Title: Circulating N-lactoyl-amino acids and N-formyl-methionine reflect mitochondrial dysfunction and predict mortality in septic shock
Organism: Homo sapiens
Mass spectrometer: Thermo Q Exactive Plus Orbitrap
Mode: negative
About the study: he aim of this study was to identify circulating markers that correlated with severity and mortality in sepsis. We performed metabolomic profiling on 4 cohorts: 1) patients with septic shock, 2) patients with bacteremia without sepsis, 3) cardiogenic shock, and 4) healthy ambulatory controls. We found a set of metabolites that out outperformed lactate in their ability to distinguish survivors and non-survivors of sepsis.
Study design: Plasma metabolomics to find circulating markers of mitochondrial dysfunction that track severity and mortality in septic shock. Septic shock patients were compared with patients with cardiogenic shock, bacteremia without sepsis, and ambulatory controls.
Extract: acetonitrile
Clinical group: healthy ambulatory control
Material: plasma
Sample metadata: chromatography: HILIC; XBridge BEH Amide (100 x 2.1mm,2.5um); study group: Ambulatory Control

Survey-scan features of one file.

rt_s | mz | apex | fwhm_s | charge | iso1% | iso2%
224 | 235.073 | 1.6e6 | 4 | 1 | 11 | -
224 | 116.035 | 1.3e6 | 12 | 1 | 10 | 6
225 | 124.991 | 4.6e7 | 5 | 1 | 2 | 4
225 | 106.059 | 2.9e7 | 4 | 1 | 5 | 1
225 | 215.073 | 1.2e7 | 5 | 1 | 10 | -
225 | 218.092 | 1.0e7 | 5 | - | - | -
225 | 89.025 | 5.9e6 | 11 | 1 | 3 | -
225 | 92.035 | 4.4e6 | 18 | - | - | -
225 | 104.044 | 3.2e6 | 5 | 1 | 13 | -
225 | 214.077 | 2.9e6 | 5 | - | - | -
225 | 300.040 | 2.1e6 | 10 | 1 | 7 | -
225 | 151.026 | 2.1e6 | 11 | 1 | 6 | -
225 | 275.023 | 2.0e6 | 5 | 1 | 9 | -
225 | 221.111 | 2.0e6 | 5 | - | - | -
225 | 255.233 | 1.8e6 | 23 | 1 | 20 | -
225 | 142.051 | 1.6e6 | 6 | 1 | 10 | -
225 | 73.030 | 1.6e6 | 10 | - | - | -
225 | 183.139 | 1.1e6 | 5 | - | - | -
226 | 101.025 | 2.7e7 | 6 | 1 | 6 | 1
226 | 92.928 | 7.5e6 | 12 | - | - | -
226 | 167.046 | 3.6e6 | 12 | 1 | 8 | -
226 | 314.056 | 2.0e6 | 6 | 2 | 33 | -
226 | 85.005 | 1.1e6 | 51 | - | - | -
227 | 194.046 | 1.9e7 | 5 | 1 | 10 | 3
227 | 345.156 | 8.2e6 | 6 | 1 | 18 | 3
227 | 230.997 | 1.2e6 | 5 | - | - | -
227 | 100.004 | 1.1e6 | 5 | - | - | -
228 | 94.925 | 6.4e6 | 7 | - | - | -
228 | 216.981 | 2.9e6 | 6 | 1 | 6 | 5
228 | 233.084 | 1.1e6 | 8 | 1 | 10 | -
228 | 101.061 | 1.1e6 | 81 | 1 | 5 | -
230 | 225.024 | 4.8e6 | 7 | 1 | 3 | 4
230 | 224.028 | 1.0e6 | 7 | - | - | -
232 | 92.928 | 1.1e7 | 9 | - | - | -
232 | 94.925 | 8.3e6 | 6 | - | - | -
232 | 134.895 | 6.4e6 | 9 | - | - | -
232 | 162.842 | 3.5e6 | 10 | - | - | -
232 | 164.840 | 3.3e6 | 9 | - | - | -
232 | 195.053 | 2.3e6 | 5 | 1 | 7 | -
232 | 136.892 | 2.1e6 | 9 | - | - | -
232 | 246.992 | 1.6e6 | 6 | 1 | 8 | -
232 | 166.835 | 1.4e6 | 9 | - | - | -
232 | 96.922 | 1.4e6 | 12 | - | - | -
232 | 336.073 | 1.2e6 | 5 | - | - | -
232 | 267.074 | 1.2e6 | 5 | 1 | 11 | -
233 | 330.029 | 1.1e6 | 6 | 1 | 14 | -
233 | 96.970 | 1.0e6 | 18 | - | - | -
235 | 117.056 | 3.5e6 | 6 | 1 | 6 | -
235 | 201.054 | 1.2e6 | 9 | 1 | 7 | 33
236 | 225.063 | 4.2e7 | 6 | 1 | 8 | 1
236 | 141.017 | 5.0e6 | 9 | - | - | -
237 | 129.019 | 3.0e6 | 11 | 1 | 5 | -
238 | 134.895 | 2.2e6 | 8 | - | - | -
241 | 300.040 | 2.2e6 | 6 | 1 | 9 | -
242 | 141.017 | 5.2e6 | 8 | - | - | -
243 | 203.083 | 3.1e7 | 6 | 1 | 12 | -
243 | 165.019 | 5.1e6 | 5 | - | - | -
243 | 133.051 | 2.4e6 | 5 | 1 | 4 | -
243 | 188.056 | 1.6e6 | 6 | - | - | -
243 | 121.029 | 1.5e6 | 5 | - | - | -
245 | 216.981 | 3.1e6 | 6 | - | - | -
245 | 261.041 | 2.2e6 | 7 | 1 | 12 | 33
245 | 87.045 | 1.7e6 | 6 | - | - | -
246 | 261.079 | 2.9e6 | 6 | 1 | 13 | -
246 | 264.089 | 2.1e6 | 6 | - | - | -
247 | 164.072 | 4.3e7 | 8 | 1 | 10 | -
247 | 190.052 | 4.2e7 | 6 | 1 | 3 | 1
247 | 103.040 | 4.2e7 | 3 | - | - | -
247 | 187.042 | 2.9e7 | 6 | 1 | 6 | 1
247 | 193.062 | 1.4e7 | 6 | - | - | -
247 | 189.056 | 1.1e7 | 6 | 1 | 5 | 14
247 | 199.038 | 7.3e6 | 7 | 1 | 7 | 28
247 | 186.045 | 6.8e6 | 6 | 1 | 9 | 25
247 | 223.082 | 6.7e6 | 8 | 1 | 9 | 2
247 | 192.066 | 3.6e6 | 6 | 1 | 23 | -
247 | 182.066 | 2.3e6 | 6 | - | - | -
247 | 87.009 | 2.1e6 | 7 | - | - | -
247 | 215.033 | 2.0e6 | 8 | 1 | 9 | 38
247 | 204.048 | 2.0e6 | 6 | - | - | -
247 | 357.066 | 1.6e6 | 6 | 1 | 6 | -
247 | 163.061 | 1.6e6 | 8 | - | - | -
247 | 179.056 | 1.5e6 | 6 | - | - | -
247 | 253.093 | 1.2e6 | 5 | - | - | -
247 | 224.022 | 1.1e6 | 6 | - | - | -
248 | 89.025 | 6.3e8 | 6 | 1 | 3 | 1
248 | 92.035 | 5.2e8 | 6 | 1 | 0 | 1
248 | 90.019 | 1.5e6 | 7 | - | - | -
249 | 201.058 | 1.9e7 | 7 | 1 | 8 | 8
249 | 204.068 | 1.4e7 | 7 | 1 | 5 | 6
249 | 104.044 | 1.3e7 | 6 | 1 | 6 | -
249 | 200.061 | 4.4e6 | 8 | 1 | 6 | 34
249 | 203.071 | 3.2e6 | 7 | - | - | -
249 | 103.044 | 1.7e6 | 5 | - | - | -
249 | 103.043 | 1.3e6 | 6 | - | - | -
250 | 215.073 | 4.1e6 | 5 | 1 | 9 | 19
250 | 103.036 | 1.4e6 | 5 | - | - | -
250 | 214.077 | 1.1e6 | 5 | - | - | -
254 | 89.025 | 1.8e8 | 8 | 1 | 3 | -
254 | 130.087 | 1.5e8 | 5 | 1 | 0 | -
254 | 189.040 | 3.6e7 | 6 | 1 | 8 | 1
